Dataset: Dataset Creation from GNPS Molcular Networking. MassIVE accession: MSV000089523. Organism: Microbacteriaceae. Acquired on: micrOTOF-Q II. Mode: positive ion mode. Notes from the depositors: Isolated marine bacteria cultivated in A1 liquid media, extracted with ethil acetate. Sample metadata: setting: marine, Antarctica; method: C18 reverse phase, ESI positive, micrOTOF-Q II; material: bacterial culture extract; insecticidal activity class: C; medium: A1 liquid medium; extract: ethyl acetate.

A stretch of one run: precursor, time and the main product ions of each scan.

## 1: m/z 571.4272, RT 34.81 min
571.423 : 1.00
385.372 : 0.52
341.339 : 0.49
377.213 : 0.46
547.332 : 0.37
342.343 : 0.36
353.207 : 0.35
265.165 : 0.29
297.307 : 0.28
433.354 : 0.28
354.228 : 0.26
371.270 : 0.26
474.426 : 0.25
569.398 : 0.24
564.355 : 0.24
568.400 : 0.24
283.173 : 0.23
359.262 : 0.23

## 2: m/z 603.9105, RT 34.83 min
601.464 : 1.00
269.243 : 0.12
585.379 : 0.06
603.915 : 0.05
313.252 : 0.04
589.056 : 0.04
415.348 : 0.04
416.264 : 0.04
586.504 : 0.03
560.469 : 0.03
595.908 : 0.03
97.067 : 0.03
297.274 : 0.03
307.271 : 0.03
311.333 : 0.03
433.306 : 0.03
594.531 : 0.03
329.194 : 0.03

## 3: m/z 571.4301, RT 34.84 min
133.085 : 1.00
525.287 : 0.98
371.227 : 0.94
569.323 : 0.87
571.425 : 0.71
421.226 : 0.57
341.339 : 0.50
413.284 : 0.47
565.400 : 0.43
289.171 : 0.42
529.326 : 0.41
385.361 : 0.40
265.159 : 0.39
297.313 : 0.39
566.388 : 0.38
111.111 : 0.37
309.218 : 0.35
311.192 : 0.33

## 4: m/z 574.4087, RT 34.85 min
377.212 : 1.00
421.241 : 0.79
385.369 : 0.58
254.136 : 0.52
333.194 : 0.47
439.251 : 0.46
309.185 : 0.46
465.257 : 0.45
133.093 : 0.44
265.176 : 0.41
547.345 : 0.40
525.278 : 0.38
570.342 : 0.37
297.316 : 0.35
463.249 : 0.35
289.162 : 0.34
350.207 : 0.34
513.389 : 0.32

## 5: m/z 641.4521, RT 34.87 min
641.459 : 1.00
623.519 : 0.04
624.501 : 0.03
639.494 : 0.03
277.720 : 0.03
638.508 : 0.02
469.320 : 0.02
459.284 : 0.02
117.095 : 0.02
639.667 : 0.02
333.187 : 0.02
111.126 : 0.02
337.387 : 0.01
380.283 : 0.01
309.192 : 0.01
612.483 : 0.01
467.341 : 0.01
627.462 : 0.01

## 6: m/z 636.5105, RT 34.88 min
636.503 : 1.00
634.466 : 0.30
95.082 : 0.09
633.469 : 0.07
617.430 : 0.07
289.156 : 0.06
623.513 : 0.06
397.247 : 0.05
359.250 : 0.05
381.229 : 0.04
619.469 : 0.04
385.369 : 0.04
227.192 : 0.04
270.698 : 0.04
615.477 : 0.03
269.252 : 0.03
614.452 : 0.03
328.168 : 0.03

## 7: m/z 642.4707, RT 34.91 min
642.462 : 1.00
640.533 : 0.16
441.299 : 0.07
624.541 : 0.07
640.401 : 0.06
459.285 : 0.06
251.173 : 0.05
627.461 : 0.05
623.608 : 0.05
442.303 : 0.05
277.714 : 0.05
252.146 : 0.05
469.312 : 0.05
284.141 : 0.04
280.181 : 0.04
299.256 : 0.04
97.088 : 0.04
320.760 : 0.04

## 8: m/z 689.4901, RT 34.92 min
101.056 : 1.00
309.221 : 0.21
353.241 : 0.21
687.486 : 0.18
117.089 : 0.15
265.164 : 0.14
686.519 : 0.13
333.236 : 0.11
503.309 : 0.11
331.207 : 0.10
324.208 : 0.09
431.259 : 0.09
587.391 : 0.09
447.296 : 0.09
413.246 : 0.08
337.222 : 0.08
545.375 : 0.08
679.477 : 0.08

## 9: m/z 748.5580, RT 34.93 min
748.559 : 1.00
746.562 : 0.38
283.305 : 0.22
117.088 : 0.20
273.184 : 0.18
465.327 : 0.15
342.354 : 0.14
341.336 : 0.14
661.446 : 0.12
549.365 : 0.12
331.214 : 0.11
303.199 : 0.11
745.514 : 0.11
262.187 : 0.11
489.328 : 0.11
369.373 : 0.11
97.066 : 0.10
382.253 : 0.09

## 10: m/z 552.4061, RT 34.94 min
550.625 : 1.00
285.279 : 0.16
343.323 : 0.15
133.084 : 0.11
535.465 : 0.11
298.344 : 0.08
344.322 : 0.07
385.363 : 0.05
341.333 : 0.04
377.206 : 0.04
501.342 : 0.04
421.226 : 0.04
397.252 : 0.04
283.179 : 0.04
331.171 : 0.03
525.270 : 0.03
457.308 : 0.03
353.241 : 0.03

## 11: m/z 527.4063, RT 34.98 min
327.202 : 1.00
509.396 : 0.79
133.086 : 0.73
525.268 : 0.65
385.370 : 0.63
341.355 : 0.60
503.315 : 0.59
527.401 : 0.49
130.159 : 0.49
524.419 : 0.45
304.227 : 0.44
371.234 : 0.42
525.408 : 0.40
485.345 : 0.40
333.181 : 0.39
309.215 : 0.38
525.641 : 0.35
403.375 : 0.32

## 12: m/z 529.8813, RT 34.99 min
527.386 : 1.00
525.290 : 0.94
133.088 : 0.66
432.359 : 0.52
328.201 : 0.51
130.161 : 0.44
526.291 : 0.40
327.210 : 0.40
421.236 : 0.40
397.250 : 0.38
513.366 : 0.37
333.182 : 0.35
471.321 : 0.35
344.246 : 0.29
329.224 : 0.29
503.345 : 0.28
135.100 : 0.26
95.081 : 0.26

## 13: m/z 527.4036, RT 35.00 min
327.195 : 1.00
524.582 : 0.47
525.295 : 0.44
133.093 : 0.41
102.129 : 0.40
283.179 : 0.40
333.192 : 0.39
377.203 : 0.38
485.359 : 0.33
524.440 : 0.33
525.515 : 0.33
331.173 : 0.29
341.363 : 0.24
421.243 : 0.23
469.343 : 0.22
309.191 : 0.21
430.435 : 0.20
523.271 : 0.18

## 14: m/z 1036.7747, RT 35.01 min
1036.775 : 1.00
133.085 : 0.11
1019.729 : 0.03
113.131 : 0.02
1020.741 : 0.02
434.258 : 0.02
430.372 : 0.02
112.125 : 0.02
298.302 : 0.02
928.572 : 0.02
552.605 : 0.02
579.827 : 0.02
1031.052 : 0.02
503.335 : 0.01
765.792 : 0.01
1031.818 : 0.01
317.172 : 0.01
621.438 : 0.01

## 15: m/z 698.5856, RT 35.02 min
285.278 : 1.00
681.543 : 0.78
679.465 : 0.56
696.583 : 0.54
315.285 : 0.51
311.294 : 0.38
117.093 : 0.34
683.520 : 0.33
369.375 : 0.30
684.555 : 0.27
563.388 : 0.25
371.180 : 0.24
431.397 : 0.24
373.337 : 0.23
333.298 : 0.22
354.251 : 0.21
405.315 : 0.21
682.559 : 0.21

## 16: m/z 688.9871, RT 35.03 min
101.057 : 1.00
309.207 : 0.22
333.223 : 0.16
530.339 : 0.15
397.233 : 0.11
503.287 : 0.10
517.376 : 0.09
290.216 : 0.08
350.250 : 0.08
265.195 : 0.08
355.260 : 0.08
371.217 : 0.08
102.051 : 0.07
353.743 : 0.07
636.416 : 0.07
671.506 : 0.07
336.258 : 0.07
523.272 : 0.07

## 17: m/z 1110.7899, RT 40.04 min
430.912 : 1.00
838.838 : 0.40
566.888 : 0.29
702.862 : 0.22
158.965 : 0.10
431.917 : 0.06
839.839 : 0.06
294.936 : 0.04
471.933 : 0.04
974.812 : 0.03

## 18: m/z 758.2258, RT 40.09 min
503.106 : 1.00
299.063 : 0.73
429.091 : 0.69
505.111 : 0.62
359.030 : 0.55
504.109 : 0.52
301.058 : 0.45
431.078 : 0.33
300.056 : 0.32
352.891 : 0.30
355.083 : 0.29
281.045 : 0.27
282.057 : 0.24
360.041 : 0.24
506.103 : 0.24
430.083 : 0.23
285.008 : 0.21
341.012 : 0.21

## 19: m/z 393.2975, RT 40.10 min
303.158 : 1.00
307.021 : 0.89
363.141 : 0.87
391.316 : 0.87
259.165 : 0.74
286.260 : 0.63
97.090 : 0.53

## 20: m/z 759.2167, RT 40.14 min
503.109 : 1.00
299.065 : 0.62
352.899 : 0.53
504.117 : 0.36
359.032 : 0.35
430.905 : 0.34
431.089 : 0.33
505.104 : 0.30
285.009 : 0.28
301.058 : 0.26
300.056 : 0.24
429.093 : 0.21
356.062 : 0.16
430.081 : 0.15
303.077 : 0.14
344.977 : 0.14
355.069 : 0.13
580.834 : 0.13

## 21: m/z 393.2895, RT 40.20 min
393.290 : 1.00
108.077 : 0.21
289.217 : 0.19
259.180 : 0.17
378.087 : 0.17
355.272 : 0.16
293.056 : 0.15
391.193 : 0.15
251.042 : 0.15
270.032 : 0.14
271.026 : 0.14
276.025 : 0.13
377.316 : 0.13
304.908 : 0.12
370.191 : 0.12
252.037 : 0.10
391.293 : 0.10
188.974 : 0.09

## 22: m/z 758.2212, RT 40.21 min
758.228 : 1.00
299.060 : 0.80
429.092 : 0.55
355.066 : 0.49
281.050 : 0.47
503.099 : 0.45
359.021 : 0.33
430.081 : 0.33
352.888 : 0.26
504.104 : 0.25
300.054 : 0.25
357.071 : 0.20
430.914 : 0.17
353.885 : 0.16
416.031 : 0.16
361.024 : 0.15
431.076 : 0.14
285.003 : 0.14

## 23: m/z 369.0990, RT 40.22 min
249.178 : 1.00
268.121 : 0.96
327.321 : 0.88
158.967 : 0.82
119.082 : 0.80
267.102 : 0.80
327.220 : 0.72
287.047 : 0.70
313.048 : 0.70
111.033 : 0.68
283.106 : 0.58
306.046 : 0.52
311.898 : 0.52
194.079 : 0.44
271.944 : 0.40
367.268 : 0.32
333.315 : 0.26
200.177 : 0.24

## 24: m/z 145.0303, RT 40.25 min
113.024 : 1.00
99.020 : 0.29
112.014 : 0.27
112.882 : 0.10
115.135 : 0.06

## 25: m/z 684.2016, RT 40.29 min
429.090 : 1.00
684.203 : 0.35
355.064 : 0.35
359.029 : 0.23
430.086 : 0.20
299.053 : 0.20
431.088 : 0.18
356.063 : 0.14
285.002 : 0.13
357.067 : 0.09
342.989 : 0.09
489.043 : 0.07
324.982 : 0.06
432.096 : 0.06
281.047 : 0.06
436.898 : 0.06
418.994 : 0.05
341.012 : 0.05

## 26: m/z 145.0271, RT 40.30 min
112.016 : 1.00
113.019 : 0.76
114.061 : 0.23
112.954 : 0.06
113.152 : 0.06
99.001 : 0.04

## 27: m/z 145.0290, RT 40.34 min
113.031 : 1.00
99.023 : 0.29
112.046 : 0.29
101.019 : 0.24

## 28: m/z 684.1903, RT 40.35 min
429.086 : 1.00
684.198 : 0.53
355.067 : 0.45
430.083 : 0.44
359.031 : 0.28
431.096 : 0.22
299.059 : 0.21
356.068 : 0.14
281.051 : 0.12
445.104 : 0.08
419.000 : 0.07
432.083 : 0.07
341.001 : 0.06
285.010 : 0.06
300.053 : 0.06
352.898 : 0.05
415.024 : 0.05
336.926 : 0.05

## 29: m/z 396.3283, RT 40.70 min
98.092 : 1.00
126.125 : 0.18
107.083 : 0.17
119.088 : 0.13
371.300 : 0.12
93.068 : 0.12
333.105 : 0.11
163.131 : 0.11
309.146 : 0.11
394.303 : 0.10
99.089 : 0.09
125.091 : 0.09
338.279 : 0.09
109.072 : 0.09
316.962 : 0.09
327.253 : 0.09
356.055 : 0.09
133.095 : 0.08

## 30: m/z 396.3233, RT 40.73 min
98.089 : 1.00
107.078 : 0.80
331.056 : 0.77
267.099 : 0.70
351.104 : 0.68
117.092 : 0.62
133.108 : 0.58
348.117 : 0.55
284.149 : 0.52
393.299 : 0.48
126.945 : 0.45
258.150 : 0.45
276.941 : 0.44
308.139 : 0.44
304.073 : 0.41
261.141 : 0.38
394.294 : 0.33
268.101 : 0.32

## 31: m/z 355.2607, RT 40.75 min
130.075 : 1.00
286.067 : 0.83
315.237 : 0.81
339.263 : 0.67
144.072 : 0.60
319.166 : 0.56
315.155 : 0.48
311.296 : 0.35
210.959 : 0.25
325.156 : 0.17

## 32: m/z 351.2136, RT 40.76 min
351.212 : 1.00
349.207 : 0.11
308.231 : 0.05
330.095 : 0.05
335.275 : 0.04
308.072 : 0.04
294.195 : 0.04
115.052 : 0.03
134.050 : 0.03
139.051 : 0.03
310.061 : 0.03
95.085 : 0.03
329.308 : 0.03
285.185 : 0.03
311.148 : 0.03
340.054 : 0.03
333.194 : 0.02
298.089 : 0.02

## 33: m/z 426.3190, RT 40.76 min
406.779 : 1.00
352.126 : 0.93
372.016 : 0.93
381.104 : 0.91
380.379 : 0.84
389.076 : 0.80
367.045 : 0.75
257.055 : 0.70
389.313 : 0.68
281.158 : 0.66
381.187 : 0.66
372.288 : 0.64
298.006 : 0.61
349.072 : 0.61
422.901 : 0.61
293.042 : 0.45
296.863 : 0.45
292.914 : 0.41

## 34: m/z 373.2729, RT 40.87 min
355.263 : 1.00
101.059 : 0.38
325.967 : 0.35
111.039 : 0.34
325.050 : 0.30
356.258 : 0.30
134.982 : 0.27
345.137 : 0.27
287.983 : 0.26
301.233 : 0.26
334.156 : 0.26
335.005 : 0.23
357.184 : 0.23
278.105 : 0.21
354.841 : 0.18
273.178 : 0.16
320.305 : 0.12
357.278 : 0.12

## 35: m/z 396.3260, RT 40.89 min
396.329 : 1.00
337.217 : 0.67
341.317 : 0.64
394.301 : 0.64
112.005 : 0.58
380.119 : 0.58
297.044 : 0.55
284.936 : 0.51
127.072 : 0.50
300.076 : 0.49
363.332 : 0.49
332.018 : 0.46
345.345 : 0.46
276.996 : 0.45
278.028 : 0.45
283.044 : 0.40
381.163 : 0.37
122.062 : 0.36

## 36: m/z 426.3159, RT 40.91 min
355.261 : 1.00
373.272 : 0.48
356.281 : 0.15
371.253 : 0.15
337.245 : 0.09
105.031 : 0.06
363.085 : 0.06
292.243 : 0.06
292.064 : 0.05
316.132 : 0.05
353.248 : 0.05
296.016 : 0.05
301.137 : 0.05
357.959 : 0.05
344.965 : 0.05
357.260 : 0.05
404.121 : 0.04
306.988 : 0.04

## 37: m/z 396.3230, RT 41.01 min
396.321 : 1.00
98.091 : 0.45
394.310 : 0.16
330.103 : 0.06
319.236 : 0.06
391.122 : 0.06
380.301 : 0.05
377.160 : 0.05
259.126 : 0.05
171.975 : 0.05
304.132 : 0.04
146.024 : 0.04
275.149 : 0.04
126.950 : 0.04
288.041 : 0.04
355.024 : 0.04
317.858 : 0.03
285.143 : 0.03

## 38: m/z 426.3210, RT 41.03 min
365.190 : 1.00
98.067 : 0.47
337.253 : 0.40
314.064 : 0.39
274.211 : 0.37
369.983 : 0.37
367.178 : 0.36
374.278 : 0.36
270.980 : 0.35
303.002 : 0.35
405.084 : 0.34
267.162 : 0.31
343.076 : 0.29
301.134 : 0.27
284.074 : 0.27
293.116 : 0.25
292.047 : 0.23
329.026 : 0.23

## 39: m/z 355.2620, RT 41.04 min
141.169 : 1.00
277.031 : 0.96
95.085 : 0.94
111.126 : 0.94
263.980 : 0.94
273.260 : 0.63
328.019 : 0.54
353.219 : 0.48
141.975 : 0.46
256.876 : 0.44
332.296 : 0.44
264.074 : 0.42
303.275 : 0.37
320.084 : 0.31
319.904 : 0.25
331.773 : 0.21
285.893 : 0.12

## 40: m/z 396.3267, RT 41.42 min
396.322 : 1.00
296.118 : 0.37
333.098 : 0.37
267.108 : 0.34
281.123 : 0.32
147.149 : 0.30
313.188 : 0.28
140.998 : 0.28
331.012 : 0.28
289.203 : 0.27
360.081 : 0.26
381.034 : 0.25
225.115 : 0.24
374.204 : 0.22
310.216 : 0.20
344.089 : 0.18
306.002 : 0.15
341.155 : 0.13
